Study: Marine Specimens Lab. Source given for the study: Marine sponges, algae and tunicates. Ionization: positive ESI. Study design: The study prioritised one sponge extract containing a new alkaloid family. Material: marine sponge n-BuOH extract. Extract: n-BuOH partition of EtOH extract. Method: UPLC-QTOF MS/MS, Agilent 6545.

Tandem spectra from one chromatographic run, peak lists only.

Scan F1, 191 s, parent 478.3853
166.069|1000
56.993|907
81.024|699
95.038|487
121.050|441
107.037|386
95.997|369
109.051|330
93.023|261
236.146|238

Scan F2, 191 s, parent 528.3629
466.364|1000
467.365|236
454.328|228
528.371|197
468.363|142
274.177|100
105.068|91
189.111|72
455.328|70
510.359|63

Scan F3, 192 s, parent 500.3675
360.201|1000
361.201|364
95.038|303
104.060|189
208.111|186
219.077|179
272.037|171
255.099|145
290.190|140
482.323|119

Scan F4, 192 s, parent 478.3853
56.993|1000
166.071|817
107.037|586
110.012|462
135.064|429
121.053|415
95.041|403
67.012|388
81.026|359
192.084|337

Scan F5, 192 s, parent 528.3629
466.319|1000
467.326|367
454.283|261
274.117|156
144.028|119
510.306|99
115.080|95
371.205|82
262.112|81
484.341|67

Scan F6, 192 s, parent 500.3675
360.199|1000
361.199|719
167.034|285
360.860|215
107.037|202
194.090|182
214.103|158
472.281|155
242.106|154
287.125|137

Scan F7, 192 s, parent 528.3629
466.322|1000
467.326|360
455.278|118
134.046|98
510.315|98
454.283|96
144.038|92
258.136|91
274.121|88
293.157|82

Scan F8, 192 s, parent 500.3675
500.368|1000
360.245|144
157.094|53
95.047|52
133.097|40
121.055|29
162.132|29
220.162|29
145.099|28
411.178|28

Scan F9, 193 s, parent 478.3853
56.994|1000
93.023|710
81.026|632
107.037|486
166.072|483
95.040|481
180.085|422
110.010|414
121.051|400
135.065|382

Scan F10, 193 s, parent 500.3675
360.197|1000
157.045|890
107.037|794
361.212|701
162.074|667
134.018|664
159.059|537
223.051|501
121.049|425
484.296|383

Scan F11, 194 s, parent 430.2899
146.002|1000
105.017|960
95.035|808
109.012|627
229.066|585
241.021|565
199.074|470
135.028|468
384.179|467
81.026|422

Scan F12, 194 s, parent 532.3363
392.171|1000
145.028|920
152.053|819
105.021|772
256.109|747
386.165|688
93.025|677
97.985|644
222.128|608
110.009|602
